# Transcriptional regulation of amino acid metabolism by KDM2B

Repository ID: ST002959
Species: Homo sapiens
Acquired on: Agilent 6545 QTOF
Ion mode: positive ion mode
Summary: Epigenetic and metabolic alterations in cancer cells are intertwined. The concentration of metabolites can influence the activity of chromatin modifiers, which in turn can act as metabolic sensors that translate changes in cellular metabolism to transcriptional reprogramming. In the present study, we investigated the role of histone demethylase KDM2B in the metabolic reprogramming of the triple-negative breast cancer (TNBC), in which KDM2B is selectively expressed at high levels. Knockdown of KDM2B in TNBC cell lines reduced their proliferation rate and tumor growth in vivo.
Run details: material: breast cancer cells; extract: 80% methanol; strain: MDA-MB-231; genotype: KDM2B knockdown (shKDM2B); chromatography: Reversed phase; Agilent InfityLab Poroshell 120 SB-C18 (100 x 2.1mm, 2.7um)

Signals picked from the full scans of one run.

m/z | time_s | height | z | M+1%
587.036 | 123 | 1.6e5 | 2 | 65
228.026 | 124 | 1.2e6 | 1 | 6
148.060 | 124 | 1.0e6 | - | -
429.117 | 124 | 5.5e5 | 2 | 38
666.068 | 124 | 5.3e5 | - | -
338.101 | 124 | 5.3e5 | - | -
335.041 | 124 | 4.7e5 | 2 | 29
326.056 | 124 | 4.3e5 | 2 | 30
639.615 | 124 | 3.6e5 | 2 | 119
919.234 | 124 | 2.7e5 | 1 | 56
340.080 | 124 | 2.7e5 | - | -
379.134 | 124 | 2.4e5 | - | -
333.538 | 124 | 2.1e5 | - | -
651.107 | 124 | 2.0e5 | 1 | 43
322.106 | 124 | 2.0e5 | - | -
251.123 | 124 | 1.9e5 | - | -
336.039 | 124 | 1.8e5 | 2 | 27
324.085 | 124 | 1.8e5 | - | -
456.076 | 124 | 1.6e5 | 2 | 44
361.001 | 124 | 1.6e5 | - | -
184.073 | 125 | 6.0e5 | - | -
267.058 | 125 | 5.4e5 | - | -
153.040 | 125 | 5.4e5 | - | -
345.001 | 125 | 2.4e5 | - | -
276.118 | 125 | 1.7e5 | - | -
248.031 | 125 | 2.9e5 | - | -
364.116 | 125 | 2.3e5 | - | -
280.058 | 125 | 1.7e5 | - | -
104.107 | 126 | 7.8e5 | - | -
248.148 | 126 | 3.3e5 | - | -
266.042 | 126 | 1.9e5 | - | -
149.096 | 127 | 3.0e5 | - | -
408.197 | 127 | 2.6e5 | - | -
130.159 | 127 | 1.9e5 | - | -
232.025 | 128 | 2.2e5 | - | -
344.058 | 129 | 7.7e5 | 1 | 13
348.140 | 129 | 2.2e5 | 1 | 13
304.065 | 129 | 1.8e5 | - | -
267.144 | 130 | 1.2e6 | 1 | 13
437.133 | 130 | 4.3e5 | 1 | 18
301.052 | 130 | 2.7e5 | - | -
132.102 | 131 | 2.8e5 | - | -
241.154 | 131 | 2.6e5 | - | -
140.940 | 131 | 2.3e5 | - | -
230.935 | 131 | 1.6e5 | - | -
89.071 | 132 | 2.7e5 | - | -
148.974 | 132 | 2.5e5 | - | -
194.117 | 133 | 3.9e5 | - | -
208.063 | 133 | 1.9e5 | - | -
118.979 | 134 | 8.4e5 | - | -
305.097 | 134 | 5.9e5 | 1 | 14
185.164 | 134 | 9.0e5 | - | -
201.065 | 134 | 6.9e5 | - | -
407.110 | 134 | 2.4e5 | 1 | 20
383.112 | 135 | 4.2e5 | 1 | 15
113.964 | 135 | 2.3e5 | - | -
303.184 | 136 | 8.0e5 | 1 | 17
221.091 | 136 | 1.8e5 | - | -
342.072 | 136 | 2.4e5 | - | -
111.044 | 136 | 2.0e5 | - | -
121.065 | 137 | 5.5e5 | - | -
313.024 | 137 | 4.7e5 | 1 | 12
271.976 | 137 | 4.4e5 | 1 | 13
417.073 | 137 | 3.3e5 | 1 | 17
220.036 | 137 | 3.2e5 | - | -
462.071 | 137 | 2.8e5 | - | -
262.037 | 137 | 2.8e5 | - | -
269.160 | 137 | 2.7e5 | - | -
327.003 | 137 | 2.7e5 | - | -
453.050 | 137 | 2.7e5 | 1 | 17
226.045 | 137 | 2.6e5 | - | -
227.138 | 137 | 2.5e5 | - | -
303.987 | 137 | 1.9e5 | - | -
598.147 | 137 | 1.8e5 | - | -
477.146 | 138 | 5.3e5 | 1 | 23
463.079 | 138 | 4.4e5 | 1 | 21
318.054 | 138 | 4.3e5 | - | -
266.033 | 138 | 4.1e5 | 1 | 10
352.116 | 138 | 2.2e5 | - | -
107.049 | 138 | 2.2e5 | - | -
280.010 | 138 | 1.9e5 | - | -
775.210 | 139 | 4.5e5 | 1 | 38
313.138 | 139 | 3.7e5 | - | -
247.128 | 139 | 3.0e5 | - | -
130.963 | 139 | 2.1e5 | - | -
360.083 | 139 | 1.7e5 | - | -
90.055 | 140 | 9.0e5 | - | -
177.123 | 140 | 6.4e5 | - | -
154.047 | 140 | 4.7e5 | - | -
161.969 | 140 | 2.5e5 | - | -
190.999 | 142 | 4.7e5 | - | -
515.110 | 143 | 2.2e5 | 1 | 20
136.953 | 144 | 1.4e6 | - | -
177.956 | 144 | 6.5e5 | - | -
84.960 | 144 | 2.1e5 | - | -
191.146 | 144 | 1.8e5 | - | -
464.372 | 144 | 1.6e5 | - | -
120.981 | 145 | 4.0e5 | - | -
233.113 | 146 | 2.1e5 | - | -
130.963 | 146 | 2.2e5 | - | -
113.964 | 147 | 2.6e5 | - | -
323.090 | 148 | 2.4e5 | - | -
180.102 | 149 | 5.5e5 | - | -
247.128 | 150 | 3.9e5 | 1 | 12
159.969 | 150 | 9.2e5 | - | -
237.086 | 150 | 2.4e5 | - | -
130.159 | 150 | 2.0e5 | - | -
260.160 | 150 | 1.8e5 | - | -
220.081 | 151 | 2.8e5 | - | -
311.123 | 151 | 2.4e5 | - | -
90.948 | 152 | 5.6e5 | - | -
314.091 | 153 | 2.0e5 | - | -
136.061 | 153 | 4.6e5 | - | -
278.124 | 153 | 2.6e5 | - | -
263.045 | 154 | 7.0e5 | - | -
353.092 | 154 | 3.3e5 | - | -
448.210 | 154 | 3.2e5 | 1 | 25
363.121 | 155 | 7.7e5 | 1 | 16
277.024 | 155 | 4.2e5 | - | -
362.112 | 155 | 3.3e5 | - | -
285.178 | 155 | 3.0e5 | - | -
192.086 | 155 | 2.9e5 | - | -
216.054 | 155 | 2.2e5 | - | -
447.200 | 155 | 2.0e5 | - | -
153.127 | 155 | 2.0e5 | - | -
249.029 | 155 | 2.0e5 | - | -
347.149 | 155 | 1.8e5 | - | -
304.248 | 155 | 1.6e5 | - | -
317.115 | 155 | 2.4e5 | - | -
180.086 | 155 | 1.9e5 | - | -
157.122 | 156 | 2.2e5 | - | -
177.159 | 156 | 2.2e5 | - | -
191.154 | 156 | 1.9e5 | - | -
152.969 | 157 | 2.0e5 | - | -
113.964 | 158 | 2.7e5 | - | -
153.091 | 158 | 1.9e5 | - | -
233.149 | 159 | 5.8e5 | - | -
167.971 | 159 | 5.0e5 | - | -
102.970 | 159 | 4.5e5 | - | -
149.961 | 160 | 8.3e5 | - | -
108.958 | 160 | 2.6e5 | - | -
207.966 | 160 | 1.6e5 | - | -
162.968 | 161 | 5.0e5 | - | -
130.159 | 161 | 2.0e5 | - | -
155.106 | 162 | 2.1e5 | - | -
146.937 | 162 | 2.0e5 | - | -
431.447 | 163 | 9.2e5 | - | -
161.969 | 163 | 2.7e5 | - | -
263.045 | 164 | 7.7e5 | - | -
402.093 | 164 | 2.4e5 | - | -
230.031 | 164 | 2.0e5 | - | -
254.008 | 164 | 1.6e5 | - | -
362.113 | 164 | 4.2e5 | - | -
353.092 | 164 | 4.0e5 | 1 | 21
216.054 | 164 | 2.1e5 | - | -
129.091 | 164 | 1.8e5 | - | -
363.120 | 165 | 1.0e6 | 1 | 18
317.115 | 165 | 4.8e5 | - | -
448.210 | 165 | 4.1e5 | 1 | 32
264.052 | 165 | 3.1e5 | - | -
447.202 | 165 | 3.1e5 | - | -
323.047 | 165 | 2.3e5 | - | -
177.159 | 165 | 2.1e5 | - | -
285.178 | 165 | 2.1e5 | - | -
578.296 | 165 | 2.1e5 | - | -
223.979 | 166 | 6.1e5 | - | -
277.024 | 166 | 3.4e5 | - | -
347.148 | 166 | 2.2e5 | - | -
191.146 | 166 | 1.8e5 | - | -
107.052 | 167 | 5.0e5 | - | -
191.154 | 168 | 1.8e5 | - | -
210.196 | 169 | 1.8e5 | - | -
288.064 | 170 | 4.0e5 | 1 | 11
95.086 | 170 | 2.3e5 | - | -
152.056 | 171 | 7.0e5 | - | -
146.081 | 171 | 1.2e6 | - | -
322.105 | 171 | 6.2e5 | 1 | 12
119.086 | 171 | 4.0e5 | - | -
191.139 | 171 | 3.4e5 | - | -
151.075 | 172 | 2.7e5 | - | -
199.169 | 172 | 2.2e5 | - | -
537.167 | 173 | 7.0e5 | 1 | 25
369.012 | 173 | 6.7e5 | 1 | 12
191.971 | 173 | 5.0e5 | - | -
559.151 | 173 | 2.5e5 | - | -
313.094 | 173 | 2.2e5 | - | -
307.043 | 173 | 2.1e5 | - | -
400.030 | 173 | 1.9e5 | - | -
167.106 | 173 | 1.7e5 | - | -
324.068 | 173 | 1.8e5 | - | -
136.021 | 174 | 2.6e5 | - | -
261.144 | 175 | 2.8e5 | - | -
87.044 | 175 | 1.9e5 | - | -
249.054 | 176 | 1.7e5 | - | -
160.075 | 177 | 4.6e5 | - | -
177.102 | 177 | 3.7e5 | - | -
193.987 | 177 | 2.2e5 | - | -
237.086 | 178 | 2.0e5 | 1 | 17
330.059 | 178 | 1.6e5 | - | -
203.138 | 180 | 3.2e5 | - | -
221.092 | 180 | 4.6e5 | - | -
84.960 | 180 | 2.5e5 | - | -
337.080 | 180 | 2.3e5 | - | -
276.144 | 181 | 2.7e5 | - | -
162.058 | 182 | 6.0e5 | - | -
172.976 | 183 | 4.6e5 | - | -
362.101 | 183 | 4.0e5 | 1 | 15
187.007 | 183 | 3.2e5 | - | -
102.092 | 184 | 9.5e5 | - | -
153.127 | 184 | 1.7e5 | - | -
111.081 | 185 | 1.6e5 | - | -
199.180 | 187 | 2.6e5 | - | -
261.144 | 188 | 7.7e5 | - | -
101.060 | 189 | 3.5e5 | - | -
262.165 | 189 | 2.9e5 | - | -
152.070 | 190 | 1.7e5 | - | -
204.086 | 193 | 1.6e5 | - | -
122.974 | 194 | 8.3e5 | - | -
188.128 | 194 | 1.9e5 | - | -
469.106 | 194 | 1.9e5 | 1 | 21
203.138 | 195 | 8.1e5 | - | -
144.065 | 195 | 2.7e5 | - | -
200.091 | 196 | 1.6e5 | - | -
270.144 | 197 | 2.2e5 | - | -
499.115 | 197 | 2.1e5 | 1 | 20
328.149 | 198 | 1.7e5 | 1 | 20
235.169 | 199 | 2.8e5 | - | -
136.021 | 199 | 2.1e5 | - | -
193.987 | 199 | 2.1e5 | - | -
151.096 | 200 | 1.2e6 | - | -
168.123 | 200 | 6.7e5 | - | -
196.154 | 200 | 4.7e5 | - | -
209.981 | 201 | 3.1e5 | - | -
85.065 | 201 | 1.7e5 | - | -
308.072 | 201 | 5.6e5 | 1 | 10
136.062 | 201 | 2.3e5 | - | -
215.048 | 201 | 1.6e5 | - | -
189.123 | 202 | 3.2e5 | - | -
205.003 | 204 | 1.6e5 | - | -
144.048 | 205 | 1.2e6 | - | -
310.139 | 206 | 3.6e5 | 1 | 19
161.981 | 207 | 3.0e5 | - | -
194.117 | 208 | 5.7e5 | - | -
151.075 | 208 | 2.2e5 | - | -
297.108 | 208 | 3.2e5 | 1 | 18
314.090 | 210 | 1.9e5 | 2 | 19
205.015 | 211 | 1.3e6 | - | -
127.073 | 211 | 3.7e5 | - | -
219.174 | 211 | 2.0e5 | - | -
220.152 | 211 | 1.6e5 | - | -
180.068 | 211 | 1.2e6 | - | -
236.034 | 211 | 2.3e5 | - | -
130.963 | 213 | 2.6e5 | - | -
217.154 | 213 | 2.1e5 | - | -
323.069 | 214 | 1.8e5 | 2 | 24
311.123 | 214 | 1.8e5 | - | -
209.092 | 215 | 7.2e5 | 1 | 12
136.021 | 215 | 2.3e5 | - | -
127.039 | 216 | 2.3e5 | - | -
160.075 | 218 | 9.3e5 | - | -
294.144 | 219 | 2.4e5 | 1 | 17
267.096 | 220 | 3.9e5 | - | -
362.155 | 220 | 2.6e5 | 1 | 13
372.211 | 220 | 4.3e5 | 2 | 35
401.213 | 220 | 1.7e5 | 1 | 16
130.159 | 223 | 2.1e5 | - | -
194.047 | 223 | 8.9e5 | - | -
281.113 | 223 | 4.2e5 | 1 | 17
378.132 | 224 | 1.9e5 | 1 | 16
260.160 | 227 | 2.0e5 | - | -
165.988 | 227 | 3.0e5 | - | -
130.159 | 228 | 2.3e5 | - | -
247.128 | 229 | 3.4e5 | - | -
131.961 | 230 | 1.8e5 | - | -
190.180 | 231 | 2.1e5 | - | -
144.065 | 232 | 8.1e5 | - | -
205.015 | 232 | 2.3e5 | - | -
250.093 | 233 | 8.6e5 | 1 | 11
149.012 | 234 | 7.4e5 | - | -
125.060 | 234 | 1.9e5 | - | -
198.209 | 236 | 6.6e5 | - | -
464.372 | 236 | 2.6e5 | - | -
153.091 | 237 | 1.9e5 | - | -
237.087 | 237 | 9.6e5 | - | -
86.060 | 237 | 3.8e5 | - | -
293.116 | 237 | 2.6e5 | - | -
152.128 | 237 | 2.2e5 | - | -
105.070 | 237 | 1.9e5 | - | -
250.038 | 238 | 6.3e5 | - | -
255.982 | 238 | 4.1e5 | - | -
421.060 | 238 | 3.9e5 | 1 | 18
109.065 | 238 | 3.8e5 | - | -
714.233 | 238 | 3.5e5 | 1 | 73
311.008 | 238 | 3.4e5 | - | -
136.112 | 238 | 3.2e5 | - | -
549.154 | 238 | 2.6e5 | - | -
270.006 | 238 | 2.1e5 | - | -
397.962 | 238 | 1.9e5 | - | -
584.394 | 238 | 1.9e5 | - | -
432.449 | 238 | 1.7e5 | - | -
95.049 | 239 | 1.3e6 | - | -
431.089 | 239 | 8.0e5 | 1 | 21
385.083 | 239 | 7.8e5 | 1 | 18
91.055 | 239 | 7.7e5 | 1 | 13
94.042 | 239 | 7.0e5 | - | -
550.163 | 239 | 6.3e5 | 1 | 29
430.081 | 239 | 5.2e5 | - | -
93.070 | 239 | 4.7e5 | - | -
127.050 | 239 | 3.7e5 | - | -
264.015 | 239 | 3.5e5 | - | -
148.075 | 239 | 2.4e5 | - | -
204.042 | 239 | 2.0e5 | - | -
265.013 | 239 | 1.9e5 | - | -
211.144 | 239 | 5.4e5 | - | -
243.097 | 239 | 1.9e5 | - | -
198.710 | 240 | 2.8e5 | - | -
271.074 | 241 | 2.1e5 | - | -
232.180 | 242 | 2.4e5 | - | -
127.039 | 244 | 2.3e5 | - | -
206.102 | 244 | 2.2e5 | - | -
234.133 | 244 | 1.8e5 | - | -
434.121 | 245 | 5.7e5 | 1 | 18
122.096 | 246 | 1.2e6 | - | -
221.092 | 246 | 3.2e5 | - | -
376.170 | 246 | 1.9e5 | - | -
232.154 | 247 | 1.0e6 | 1 | 12
265.121 | 247 | 1.7e5 | - | -
263.095 | 248 | 9.8e5 | - | -
134.996 | 248 | 7.3e5 | - | -
102.970 | 248 | 2.5e5 | - | -
308.898 | 248 | 1.8e5 | - | -
310.127 | 250 | 2.0e5 | - | -
117.102 | 250 | 6.2e5 | - | -
168.007 | 251 | 1.9e5 | - | -
332.180 | 252 | 1.9e5 | - | -
160.096 | 253 | 2.7e5 | - | -
295.128 | 253 | 2.6e5 | - | -
192.086 | 253 | 1.6e5 | - | -
251.077 | 254 | 2.0e5 | - | -
227.102 | 254 | 1.8e5 | - | -
376.567 | 255 | 3.8e5 | 3 | 76
564.347 | 255 | 1.9e5 | 2 | 69
219.134 | 256 | 9.7e5 | - | -
281.149 | 257 | 7.0e5 | 1 | 19
247.128 | 257 | 5.7e5 | - | -
261.144 | 257 | 1.6e5 | - | -
246.144 | 258 | 9.0e5 | - | -
439.181 | 258 | 3.8e5 | 1 | 21
288.195 | 259 | 3.3e5 | - | -
483.120 | 262 | 3.3e5 | 1 | 24
434.121 | 262 | 1.9e5 | - | -
133.079 | 263 | 1.3e6 | - | -
260.160 | 264 | 3.9e5 | - | -
219.174 | 266 | 1.6e5 | - | -
185.153 | 267 | 1.9e5 | - | -
131.154 | 267 | 1.8e5 | - | -
319.034 | 267 | 1.4e6 | - | -
202.107 | 267 | 1.3e6 | - | -
290.175 | 267 | 7.1e5 | - | -
184.096 | 267 | 5.5e5 | - | -
493.147 | 267 | 5.3e5 | 1 | 15
461.209 | 267 | 4.3e5 | 1 | 25
245.117 | 267 | 4.1e5 | - | -
310.014 | 267 | 3.5e5 | - | -
306.063 | 267 | 2.7e5 | - | -
492.139 | 267 | 2.6e5 | - | -
136.021 | 267 | 2.6e5 | - | -
307.186 | 267 | 2.5e5 | - | -
153.091 | 267 | 2.0e5 | - | -
318.046 | 267 | 1.7e5 | - | -
335.197 | 267 | 1.7e5 | - | -
309.005 | 267 | 1.6e5 | - | -
304.069 | 268 | 2.4e5 | - | -
352.694 | 268 | 2.0e5 | 2 | 30
223.106 | 268 | 1.9e5 | - | -
167.106 | 269 | 1.6e5 | - | -
233.058 | 270 | 2.1e5 | - | -
127.075 | 270 | 2.0e5 | - | -
161.981 | 273 | 3.5e5 | - | -
194.117 | 274 | 5.1e5 | - | -
135.101 | 275 | 6.1e5 | - | -
240.180 | 275 | 5.4e5 | - | -
189.123 | 275 | 5.4e5 | - | -
212.149 | 275 | 5.2e5 | - | -
224.166 | 275 | 2.4e5 | - | -
152.128 | 276 | 1.2e6 | - | -
180.159 | 276 | 8.0e5 | - | -
247.128 | 276 | 1.4e6 | - | -
233.149 | 276 | 9.0e5 | - | -
493.196 | 277 | 1.6e5 | 1 | 21
302.196 | 278 | 3.8e5 | 1 | 14
243.133 | 279 | 3.5e5 | - | -
111.044 | 281 | 1.6e5 | - | -
382.197 | 283 | 2.6e5 | 1 | 17
145.989 | 284 | 3.3e5 | - | -
111.081 | 285 | 1.6e5 | - | -
125.039 | 288 | 2.0e5 | - | -
206.102 | 288 | 5.4e5 | - | -
276.100 | 288 | 2.1e5 | - | -
231.170 | 289 | 1.6e5 | - | -
